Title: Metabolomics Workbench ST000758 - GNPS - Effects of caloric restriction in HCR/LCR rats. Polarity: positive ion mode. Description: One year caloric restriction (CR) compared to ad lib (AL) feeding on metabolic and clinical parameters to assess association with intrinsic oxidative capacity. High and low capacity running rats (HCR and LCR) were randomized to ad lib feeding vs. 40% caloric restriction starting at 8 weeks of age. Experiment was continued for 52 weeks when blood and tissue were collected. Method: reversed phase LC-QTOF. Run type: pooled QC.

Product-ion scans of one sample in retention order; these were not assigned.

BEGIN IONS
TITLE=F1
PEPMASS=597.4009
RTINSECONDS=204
171.1128 5
219.1740 100
281.2494 10
319.2183 3
544.4745 11
562.4902 46
579.4954 5
580.3995 4
580.5078 9
597.3996 63
END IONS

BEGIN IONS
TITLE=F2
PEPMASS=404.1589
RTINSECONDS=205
207.0324 39
209.0104 8
223.0638 70
225.0425 20
248.9835 6
265.0196 12
281.0523 100
297.0839 67
299.0621 12
387.3235 5
END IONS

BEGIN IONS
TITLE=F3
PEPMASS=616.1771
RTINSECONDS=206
299.2693 1
300.2612 1
319.2239 1
319.2744 1
498.1658 1
557.1656 11
557.1941 1
599.5160 2
614.1862 1
616.1785 100
END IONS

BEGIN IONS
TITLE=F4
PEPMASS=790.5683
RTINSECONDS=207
177.0908 2
184.0737 15
496.3564 1
591.3419 1
730.2350 1
772.5486 24
790.5620 100
END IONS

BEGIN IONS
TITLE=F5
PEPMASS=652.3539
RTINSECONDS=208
88.1133 19
261.1134 1
565.2361 4
592.4485 3
652.3532 100
END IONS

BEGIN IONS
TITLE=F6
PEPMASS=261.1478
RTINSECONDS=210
98.9749 100
99.9796 20
139.9986 27
141.0049 20
159.0170 16
159.0514 20
159.9996 40
160.0364 37
178.0513 19
201.0573 22
END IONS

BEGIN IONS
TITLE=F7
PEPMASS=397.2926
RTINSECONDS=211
88.1112 7
149.0226 11
150.0305 8
155.0321 16
173.0417 29
285.1698 37
337.2386 10
337.2550 10
380.2161 10
397.2952 100
END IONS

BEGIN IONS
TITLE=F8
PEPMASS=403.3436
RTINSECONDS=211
145.1013 14
184.0732 32
247.1164 18
280.9250 59
298.9395 61
343.1098 43
385.3057 69
385.3209 23
385.3398 100
386.3078 46
END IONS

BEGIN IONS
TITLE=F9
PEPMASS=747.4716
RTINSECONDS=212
276.0974 12
357.2762 15
506.1894 53
562.2519 35
618.2935 19
618.3211 100
674.3735 29
674.4037 16
730.4465 35
747.4667 62
END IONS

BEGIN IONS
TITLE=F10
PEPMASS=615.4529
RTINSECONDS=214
281.2453 6
317.1789 4
317.2745 8
318.2729 4
513.2554 6
534.4977 6
555.2563 4
580.1027 5
598.5175 12
615.4475 100
END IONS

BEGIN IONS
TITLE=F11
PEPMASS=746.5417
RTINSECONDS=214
177.0902 12
184.0723 14
339.3324 6
356.2982 6
413.2634 34
728.5009 7
728.5268 10
728.5502 3
729.3218 4
746.5381 100
END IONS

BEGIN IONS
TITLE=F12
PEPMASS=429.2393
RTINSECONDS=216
165.0906 12
219.0214 1
306.9402 3
324.9947 4
341.0156 2
369.1964 5
369.2106 2
376.3820 1
383.3336 9
429.2414 100
END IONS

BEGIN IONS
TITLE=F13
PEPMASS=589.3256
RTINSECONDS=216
59.0638 19
279.0912 4
381.1683 5
413.2753 4
589.3262 100
END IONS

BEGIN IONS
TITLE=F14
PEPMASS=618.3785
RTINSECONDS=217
88.1112 100
149.0258 12
228.2673 7
477.3496 14
559.1709 86
END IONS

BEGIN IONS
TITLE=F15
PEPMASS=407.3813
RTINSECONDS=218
149.0284 12
151.1305 17
240.9925 12
261.2243 12
263.2560 15
286.9750 22
365.3157 46
366.2692 18
389.3589 100
391.2864 11
END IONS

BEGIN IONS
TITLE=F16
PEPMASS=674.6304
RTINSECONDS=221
316.3176 27
364.3196 8
365.3240 100
391.2818 9
614.1776 21
614.2003 7
614.2369 6
616.1661 11
657.2833 10
674.6277 23
END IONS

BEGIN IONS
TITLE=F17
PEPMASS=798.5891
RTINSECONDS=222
113.1326 3
149.0237 17
167.0336 7
261.1491 3
279.1595 9
391.2836 100
408.3158 3
780.5519 7
798.5824 13
END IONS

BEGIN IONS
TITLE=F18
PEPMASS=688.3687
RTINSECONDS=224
105.0709 14
149.0243 22
391.2839 67
431.2318 29
511.2527 18
549.2678 21
551.2895 61
671.3096 20
671.3468 95
688.3710 100
END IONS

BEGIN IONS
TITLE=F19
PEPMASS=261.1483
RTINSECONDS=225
98.9752 100
99.9790 25
140.0018 82
141.0036 41
141.0403 25
158.9978 33
159.0345 21
159.9956 30
201.0920 21
244.1310 19
END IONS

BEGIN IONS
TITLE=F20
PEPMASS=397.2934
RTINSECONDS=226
149.0228 15
150.0245 17
155.0337 16
173.0411 42
216.9520 11
285.1694 45
323.2262 32
337.2418 23
380.2284 23
397.2917 100
END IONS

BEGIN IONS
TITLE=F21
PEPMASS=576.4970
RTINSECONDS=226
163.1558 4
279.2292 33
304.2097 5
333.2686 4
411.3213 11
523.4472 12
541.4563 23
559.3716 7
559.4710 100
576.4911 93
END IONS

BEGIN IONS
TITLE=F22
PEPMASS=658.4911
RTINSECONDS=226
133.0645 4
177.0912 32
318.1787 1
459.2550 3
459.2697 2
598.4175 9
598.4485 1
658.4865 100
END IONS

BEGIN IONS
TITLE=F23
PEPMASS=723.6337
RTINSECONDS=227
59.0619 3
88.1137 10
219.1684 4
365.3239 100
398.2991 12
413.2657 9
621.3984 4
663.4323 4
723.6246 28
END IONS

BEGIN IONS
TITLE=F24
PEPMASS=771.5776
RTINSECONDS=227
301.1416 5
381.3002 10
413.2663 100
413.2976 6
599.5124 2
613.4097 4
669.3948 2
753.5152 9
END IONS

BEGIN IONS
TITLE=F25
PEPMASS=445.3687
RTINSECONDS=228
147.0174 9
165.0967 7
167.0681 23
181.1954 12
217.1193 11
409.3346 16
417.1556 8
427.3277 12
427.3535 22
445.3621 100
END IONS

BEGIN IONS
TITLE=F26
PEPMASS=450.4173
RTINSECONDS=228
59.0629 36
89.0601 11
133.0831 9
149.0264 6
151.0947 16
329.3153 10
347.3165 100
415.3540 34
433.3855 19
450.4126 27
END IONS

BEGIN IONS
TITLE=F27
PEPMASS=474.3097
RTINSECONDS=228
289.0982 11
345.1580 20
345.1804 4
394.3475 3
401.2227 70
414.2628 7
414.2830 5
418.2443 6
457.2878 100
END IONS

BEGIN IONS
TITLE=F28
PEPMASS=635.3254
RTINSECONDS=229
59.0615 22
163.1143 21
219.1742 32
228.1917 25
241.1981 21
451.3751 29
523.1983 100
579.2558 40
579.2760 59
598.4473 25
END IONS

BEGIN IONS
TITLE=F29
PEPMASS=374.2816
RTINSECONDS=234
88.1138 3
88.1218 3
115.0376 5
191.1832 9
357.3038 9
374.2766 100
END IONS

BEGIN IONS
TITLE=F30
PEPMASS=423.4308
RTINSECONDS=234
88.0774 7
88.1130 100
149.0230 15
172.9380 9
214.9872 7
232.9915 7
233.0045 16
257.0016 9
258.9842 12
405.3331 42
END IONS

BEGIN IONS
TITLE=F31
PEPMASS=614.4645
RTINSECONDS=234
133.0669 3
177.0911 38
279.1027 1
297.2408 2
299.2626 1
415.2376 12
579.5132 1
579.5250 2
614.4615 100
END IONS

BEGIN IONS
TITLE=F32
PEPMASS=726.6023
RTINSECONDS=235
149.0225 26
167.0358 14
261.1544 9
279.1578 18
391.2858 100
397.2896 12
397.3162 5
398.2987 8
604.4213 5
726.6088 4
END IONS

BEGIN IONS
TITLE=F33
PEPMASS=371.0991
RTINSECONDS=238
59.0640 54
129.0552 53
259.1938 41
266.9982 43
268.2603 41
312.3250 30
313.3286 32
354.2706 25
354.3417 100
355.0730 57
END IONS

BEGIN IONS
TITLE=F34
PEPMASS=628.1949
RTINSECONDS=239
223.0637 22
266.9984 13
281.0508 15
297.0831 8
341.0187 15
355.0695 84
371.1013 100
429.0887 14
445.1176 27
628.1956 61
END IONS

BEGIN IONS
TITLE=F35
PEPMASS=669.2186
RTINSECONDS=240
59.0619 17
216.9337 8
219.1735 8
279.0941 17
352.9436 6
353.2340 1
355.0653 3
458.9846 6
596.3781 5
669.2230 100
END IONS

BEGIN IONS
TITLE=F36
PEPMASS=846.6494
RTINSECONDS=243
149.0228 13
184.0701 11
279.1583 7
333.3151 14
351.3243 36
391.2828 58
439.3412 96
456.3684 100
828.5544 37
846.6411 34
END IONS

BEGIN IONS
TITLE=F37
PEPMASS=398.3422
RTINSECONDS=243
88.1142 10
149.0238 3
150.0293 6
155.0335 4
173.0389 15
174.0434 3
286.1712 10
381.3349 6
381.3680 18
398.3400 100
END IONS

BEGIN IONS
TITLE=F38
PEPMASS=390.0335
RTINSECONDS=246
130.0675 8
133.0880 8
149.0259 46
184.0701 8
263.2350 18
311.2946 100
355.0729 14
355.2819 14
355.3264 15
373.3247 69
END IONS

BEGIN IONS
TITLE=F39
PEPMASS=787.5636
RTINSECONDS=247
173.0414 4
184.0721 3
285.1665 8
397.2931 85
415.3031 23
787.5713 100
END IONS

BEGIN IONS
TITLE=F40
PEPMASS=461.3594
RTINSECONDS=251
151.0727 2
153.0549 9
183.1021 1
321.2300 5
401.2328 4
401.3021 5
419.3526 10
443.3611 4
443.3868 5
461.3589 100
END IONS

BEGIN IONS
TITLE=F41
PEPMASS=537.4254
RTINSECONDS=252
59.0625 14
59.0718 2
337.2053 3
355.2073 2
417.1629 3
433.2662 3
435.1710 4
477.1898 3
477.3261 9
537.4233 100
END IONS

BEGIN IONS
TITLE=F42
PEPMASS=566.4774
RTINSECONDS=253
88.1132 28
243.1960 4
286.2450 3
369.3495 71
479.3708 6
531.4774 2
548.3634 7
548.3849 3
549.4550 3
566.4796 100
END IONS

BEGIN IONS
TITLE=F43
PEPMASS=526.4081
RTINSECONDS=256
133.0642 8
133.0840 2
177.0910 83
327.1841 35
413.2608 2
508.3852 2
509.4096 3
509.4487 2
526.4148 100
END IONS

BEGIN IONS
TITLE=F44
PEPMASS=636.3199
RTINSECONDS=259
563.2334 3
589.2856 11
619.2946 100
636.3217 10
END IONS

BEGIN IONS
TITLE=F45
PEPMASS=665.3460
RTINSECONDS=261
119.0837 18
133.0648 14
235.1505 7
237.1626 14
279.1192 6
411.1826 8
429.1825 11
603.4345 6
648.5534 6
665.3453 100
END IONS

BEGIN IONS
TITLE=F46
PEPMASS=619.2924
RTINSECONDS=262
117.0101 2
339.2581 2
392.2799 1
476.0244 1
499.1070 1
499.3016 1
563.2336 4
589.2877 12
617.5137 1
619.2941 100
END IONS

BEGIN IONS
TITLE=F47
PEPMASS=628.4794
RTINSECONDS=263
177.0913 29
223.0638 5
281.0517 4
355.0685 15
371.1011 18
415.2360 5
429.0933 5
445.1198 6
611.4312 17
628.4794 100
END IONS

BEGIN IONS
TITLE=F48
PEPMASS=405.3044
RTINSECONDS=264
57.0756 11
127.1544 25
149.0229 100
212.9312 7
238.9061 4
241.0269 11
256.9290 8
259.0304 20
345.3441 9
370.2740 14
END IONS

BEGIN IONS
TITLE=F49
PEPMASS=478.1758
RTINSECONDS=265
88.1131 41
207.0326 14
221.0845 18
223.0622 23
266.9990 22
281.0510 66
297.0833 31
355.0708 84
371.1019 100
478.1775 24
END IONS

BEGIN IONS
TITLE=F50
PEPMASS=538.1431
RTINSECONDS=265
207.0328 32
223.0636 100
225.0431 19
281.0522 69
297.0821 12
299.0626 36
415.0356 5
503.1115 11
521.1183 40
538.1450 29
END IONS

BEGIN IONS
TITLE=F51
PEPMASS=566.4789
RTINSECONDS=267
88.1150 73
137.0960 85
262.1682 16
283.1742 49
428.2868 100
479.3726 64
531.4939 22
END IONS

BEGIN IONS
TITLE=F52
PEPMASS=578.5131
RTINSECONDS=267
243.2059 3
247.2427 4
391.3642 4
419.3842 4
474.2934 6
525.4612 12
543.4731 39
561.4833 100
561.5230 6
578.5203 26
END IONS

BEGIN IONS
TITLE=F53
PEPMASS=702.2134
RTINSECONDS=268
281.0510 23
297.0804 53
299.0635 18
312.3316 33
341.0150 53
355.0707 99
371.0981 100
429.0906 65
445.1203 73
667.1418 18
END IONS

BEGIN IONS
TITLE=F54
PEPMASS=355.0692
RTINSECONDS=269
69.0714 3
83.0867 3
97.1018 3
121.1013 2
135.1171 3
149.1325 3
303.3046 13
321.3156 23
338.3416 100
END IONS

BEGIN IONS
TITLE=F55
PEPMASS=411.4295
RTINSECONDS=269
74.0970 73
88.1136 82
115.0743 27
149.0236 100
150.0248 52
151.0300 46
324.3388 30
394.2328 33
394.2874 82
411.4330 63
END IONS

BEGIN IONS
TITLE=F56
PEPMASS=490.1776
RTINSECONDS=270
100.1143 24
207.0301 19
223.0658 23
267.0082 12
281.0470 59
297.0856 22
299.0643 14
355.0676 100
371.1004 75
490.1758 25
END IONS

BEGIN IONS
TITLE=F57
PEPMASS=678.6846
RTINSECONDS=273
304.3122 5
322.3176 9
323.3200 8
338.2612 4
338.3420 38
339.3447 100
340.3474 81
341.0945 12
341.3515 29
678.6864 96
END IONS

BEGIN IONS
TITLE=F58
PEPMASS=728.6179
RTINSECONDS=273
113.1317 3
149.0231 31
167.0346 11
261.1483 5
279.1588 12
391.2844 100
728.6240 4
END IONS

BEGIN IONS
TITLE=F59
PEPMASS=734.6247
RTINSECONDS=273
173.0401 4
184.0690 3
285.1696 15
303.1765 3
327.0843 6
396.3925 5
397.2936 100
397.3960 6
415.3016 29
734.6232 64
END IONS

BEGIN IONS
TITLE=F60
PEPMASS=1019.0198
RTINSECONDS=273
343.3489 4
344.3504 100
681.6849 76
1019.0152 15
END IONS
